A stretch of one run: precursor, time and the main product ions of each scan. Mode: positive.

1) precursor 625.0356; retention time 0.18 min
622.028 100, 623.031 40, 540.006 18, 477.990 9, 558.017 6, 475.992 5, 541.008 5, 455.988 4, 393.971 4, 413.976 4, 415.973 3, 331.955 3

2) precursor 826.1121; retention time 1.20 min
622.028 100, 188.071 39, 623.033 18, 146.060 14, 205.097 13, 189.076 6, 203.055 5, 159.092 4, 540.018 4, 147.114 3, 540.104 3

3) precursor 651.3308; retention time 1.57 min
217.119 100, 622.033 21, 339.160 19, 199.107 18, 424.213 17, 126.056 15, 204.088 15, 487.202 14, 187.108 13, 185.100 13, 171.115 12, 175.104 12, 99.044 12, 283.144 12

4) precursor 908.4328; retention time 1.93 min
506.261 100, 246.145 29, 389.179 28, 204.086 28, 908.433 27, 507.267 25, 126.054 23, 186.076 21, 229.115 20, 228.132 19, 233.130 17, 314.171 17, 261.129 16, 215.142 16

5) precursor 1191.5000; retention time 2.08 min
462.266 100, 480.277 79, 498.288 56, 463.270 29, 481.279 21, 499.291 17, 516.299 14, 337.253 12, 464.269 10, 482.275 7, 1031.585 7, 1111.544 7, 1032.586 6, 1013.576 6

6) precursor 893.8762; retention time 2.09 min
462.267 100, 480.277 63, 463.272 33, 498.284 25, 337.253 25, 481.277 18, 478.256 10, 482.271 9, 319.240 8, 460.246 8, 464.263 7, 499.291 6, 516.299 6, 320.242 5

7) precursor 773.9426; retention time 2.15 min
480.277 100, 462.266 66, 126.022 61, 337.252 37, 481.280 36, 355.262 21, 478.261 19, 463.269 16, 498.286 13, 496.269 9, 482.276 9, 319.243 8, 338.255 8, 353.247 7

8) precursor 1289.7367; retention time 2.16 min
480.276 100, 478.261 41, 481.281 34, 496.271 30, 462.268 27, 498.285 27, 1031.586 20, 514.284 17, 1032.588 17, 497.279 12, 516.294 12, 126.021 11, 500.286 11, 499.291 10

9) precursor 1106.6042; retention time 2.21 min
591.316 100, 592.318 35, 593.328 16, 343.164 13, 480.277 9, 462.267 7, 594.328 5, 467.241 4, 466.231 3, 344.169 3, 498.288 3

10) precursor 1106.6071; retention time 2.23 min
591.317 100, 592.320 30, 593.329 18, 343.165 10, 594.334 4, 467.240 3

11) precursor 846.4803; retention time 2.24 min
462.267 100, 480.276 43, 337.253 33, 463.269 25, 591.316 14, 481.278 11, 498.288 10, 126.023 8, 319.239 8, 343.165 8, 267.175 7, 464.268 7, 338.254 6, 227.144 6

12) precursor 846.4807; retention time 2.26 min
462.266 100, 480.277 41, 463.270 31, 337.253 30, 481.281 12, 498.286 10, 267.174 10, 338.256 9, 319.244 8, 126.023 8, 464.272 7, 331.188 6, 591.315 5, 592.316 5

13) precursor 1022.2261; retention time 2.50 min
373.274 100, 391.284 67, 355.264 60, 374.277 23, 356.267 15, 392.287 15, 337.252 6, 817.579 4

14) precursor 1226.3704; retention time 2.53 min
373.274 100, 391.285 85, 355.264 46, 374.278 23, 392.287 20, 356.267 12, 817.579 12, 818.582 6, 337.253 6, 407.279 5, 389.268 3, 375.280 3, 393.290 3

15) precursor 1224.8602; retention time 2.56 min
373.273 100, 391.285 78, 355.263 49, 407.278 29, 374.275 23, 392.287 22, 389.268 17, 356.267 15, 371.257 11, 817.580 10, 353.247 9, 408.282 7, 390.272 6, 337.252 6

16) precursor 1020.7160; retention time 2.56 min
373.274 100, 355.263 68, 391.284 58, 407.278 25, 374.277 23, 356.266 20, 392.287 14, 389.268 14, 353.248 10, 337.253 9, 371.257 8, 408.281 7, 159.118 6, 817.578 5

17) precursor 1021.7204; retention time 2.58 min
373.274 100, 355.263 78, 391.284 64, 374.277 31, 407.276 24, 389.268 23, 356.267 21, 392.286 19, 371.256 14, 337.253 13, 353.248 11, 408.281 9, 817.575 6, 390.272 5

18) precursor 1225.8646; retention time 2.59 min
373.273 100, 374.277 28, 355.261 19, 391.282 17, 817.579 10, 407.278 7, 392.287 6, 389.265 6, 356.264 5, 818.580 5, 375.281 4, 353.246 4, 799.569 4, 371.259 4

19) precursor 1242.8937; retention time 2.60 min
373.274 100, 426.321 61, 817.581 34, 374.278 28, 355.263 28, 818.583 16, 427.324 16, 431.276 16, 391.283 13, 356.267 6, 799.567 6, 819.586 4, 429.259 4, 375.281 4

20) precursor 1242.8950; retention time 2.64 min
373.274 100, 426.321 93, 355.264 45, 817.580 42, 374.278 28, 818.583 23, 427.324 23, 431.276 14, 391.284 13, 356.267 11, 819.585 7, 799.569 6, 424.305 6, 834.606 5

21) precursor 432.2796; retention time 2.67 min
432.279 100, 430.267 25, 429.267 16, 159.115 16, 181.109 15, 213.166 15, 147.118 15, 199.149 14, 133.102 12, 229.155 11, 239.182 11, 229.196 11, 286.141 11, 355.263 11

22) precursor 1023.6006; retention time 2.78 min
615.313 100, 616.317 44, 313.154 31, 617.325 23, 325.153 18, 618.330 7, 490.237 7, 303.170 6, 631.284 5, 314.156 4, 202.084 4

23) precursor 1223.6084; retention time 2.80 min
631.281 100, 632.285 59, 1223.608 44, 615.310 39, 508.213 18, 633.283 16, 635.279 11, 452.180 11, 616.322 10, 303.170 10, 510.224 9, 617.331 9, 506.198 9, 613.296 8

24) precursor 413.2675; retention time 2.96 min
413.268 100, 157.101 16, 159.118 14, 411.205 14, 103.059 12, 147.117 12, 397.307 12, 121.103 11, 252.190 11, 109.102 11, 189.162 11, 355.146 11, 202.122 10, 136.123 10

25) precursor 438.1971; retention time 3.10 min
438.194 100, 299.257 51, 268.269 39, 303.126 17, 108.090 15, 243.235 15, 306.120 14, 116.056 13, 184.065 13, 111.118 13, 137.061 13, 148.077 13, 209.135 13, 119.088 12

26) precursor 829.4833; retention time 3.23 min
437.194 100, 438.195 26, 457.228 17, 133.063 16, 383.323 14, 516.305 14, 184.076 12, 104.108 10, 475.318 10, 458.236 9, 462.283 9, 299.259 8, 532.169 8, 542.258 8

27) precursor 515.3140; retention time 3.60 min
459.248 100, 104.107 39, 313.274 30, 146.983 29, 460.251 11, 478.331 4, 86.097 3, 164.995 3, 415.221 3

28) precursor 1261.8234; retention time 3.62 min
518.321 100, 104.107 50, 1013.649 26, 519.324 25, 459.250 22, 496.339 20, 1014.654 20, 184.074 12, 520.330 11, 460.247 11, 497.342 8, 1011.156 6, 544.349 5, 146.983 5

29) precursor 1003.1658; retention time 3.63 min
518.323 100, 496.340 77, 184.075 63, 104.108 46, 459.249 29, 519.328 23, 497.342 23, 478.327 13, 508.342 8, 105.110 8, 991.675 7, 510.358 7, 992.668 7, 544.337 7

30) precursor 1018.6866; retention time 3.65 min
184.074 100, 496.338 58, 522.353 39, 104.107 26, 518.320 26, 519.325 18, 497.343 18, 459.249 13, 523.359 11, 1018.680 10, 520.325 8, 460.249 8, 185.077 6, 544.335 6

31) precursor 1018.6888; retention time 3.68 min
184.074 100, 496.339 58, 522.352 31, 518.319 27, 497.342 23, 104.107 17, 519.322 15, 460.252 11, 523.356 10, 459.246 10, 1018.696 9, 520.329 8, 185.077 8, 544.335 7

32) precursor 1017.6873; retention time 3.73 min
496.339 100, 184.074 73, 522.355 69, 104.107 39, 518.320 29, 497.343 28, 523.356 27, 1017.684 27, 519.323 14, 459.246 13, 544.338 13, 478.330 11, 1014.654 9, 520.334 8

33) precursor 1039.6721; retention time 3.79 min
544.335 100, 522.353 97, 104.107 69, 184.075 48, 518.322 46, 485.266 42, 459.249 30, 545.342 22, 519.326 15, 523.363 13, 1039.658 12, 504.351 9, 534.523 9, 486.267 8

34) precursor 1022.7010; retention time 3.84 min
544.334 100, 485.262 58, 104.108 39, 545.338 31, 520.510 14, 486.269 12, 522.352 11, 184.072 11, 521.516 10, 532.321 10, 546.340 8, 523.358 8, 511.361 7, 510.355 6

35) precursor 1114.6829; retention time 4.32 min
524.372 100, 184.074 43, 546.353 34, 525.373 33, 104.107 17, 506.365 12, 547.352 7, 572.366 6, 507.355 6, 526.373 6, 525.282 6, 708.273 6, 417.163 5, 497.357 5

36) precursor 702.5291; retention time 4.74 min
184.075 100, 503.311 13, 133.087 11, 185.074 6, 158.964 6, 345.249 6, 98.986 6, 278.094 5, 327.205 5, 606.279 5, 112.068 5, 183.211 5, 205.095 5, 272.027 5

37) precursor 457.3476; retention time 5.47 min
457.352 100, 189.091 10, 187.070 8, 93.070 8, 177.094 8, 160.078 7, 166.118 7, 175.104 7, 188.058 6, 129.072 6, 155.088 6, 192.101 6, 148.002 6, 199.139 6

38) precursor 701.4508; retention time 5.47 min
373.210 100, 184.074 63, 374.216 29, 373.152 8, 86.088 6, 184.040 6, 124.014 6, 125.005 6, 517.384 6, 280.271 6, 130.078 5, 150.046 5, 375.219 5, 185.084 5

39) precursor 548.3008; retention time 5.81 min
119.087 100, 133.065 20, 135.080 15, 487.273 14, 130.062 9, 193.063 9, 104.105 9, 161.098 9, 263.128 9, 107.078 9, 121.095 9, 531.271 9, 251.233 9, 120.092 8

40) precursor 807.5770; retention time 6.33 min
184.074 100, 146.982 28, 185.077 11, 222.094 7, 747.484 6, 125.001 6, 749.503 6, 804.543 6, 603.533 5, 627.533 5, 751.539 5, 805.546 5, 173.096 4, 601.542 4

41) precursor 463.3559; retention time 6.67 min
165.092 100, 166.093 27, 137.100 12, 463.359 10, 221.223 6, 124.076 5, 189.124 5, 149.099 5

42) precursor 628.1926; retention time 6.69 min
355.068 100, 223.066 83, 299.062 81, 225.044 70, 331.101 55, 356.069 39, 359.028 35, 285.010 34, 343.104 33, 167.056 32, 357.066 32, 224.065 28, 281.051 27, 373.081 26

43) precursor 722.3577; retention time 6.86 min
184.074 100, 722.358 94, 185.075 23, 119.086 10, 238.096 8, 333.125 8, 184.031 7, 153.126 7, 86.094 7, 186.076 7, 140.981 6, 120.074 6, 345.119 6, 108.092 6

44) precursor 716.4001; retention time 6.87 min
119.087 100, 184.073 36, 303.180 24, 120.088 14, 129.055 11, 271.142 10, 111.043 10, 237.102 10, 133.066 8, 219.083 7, 304.178 6, 577.519 5, 135.081 5, 263.120 5

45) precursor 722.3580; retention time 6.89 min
184.074 100, 722.357 52, 185.077 12, 199.100 5, 184.044 5, 255.162 5, 125.090 5, 239.086 4, 135.072 4, 153.131 4, 173.012 4, 300.291 4, 311.179 4, 364.237 4

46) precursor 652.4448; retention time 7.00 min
435.302 100, 218.154 81, 436.304 35, 219.161 24, 220.164 12, 176.114 12, 278.283 9, 264.267 9, 218.105 9, 423.856 7, 437.307 7, 403.313 7, 185.087 7, 145.097 6

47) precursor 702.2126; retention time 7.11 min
355.071 100, 359.029 80, 299.061 56, 223.065 50, 225.047 44, 167.058 44, 285.012 39, 356.068 38, 429.089 37, 184.074 36, 371.100 34, 373.079 32, 357.066 24, 281.050 22

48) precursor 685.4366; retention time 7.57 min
685.429 100, 175.133 17, 282.281 14, 609.396 13, 265.248 13, 300.293 13, 497.273 13, 264.258 12, 553.291 10, 151.153 10, 553.342 9, 616.982 9, 554.875 9, 378.396 9

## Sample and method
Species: Mus musculus
Mass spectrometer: impact
Material: feces
Genotype: ApoE knockout
Study: ApoE-Knockout Mice Hypoxia Antibiotics
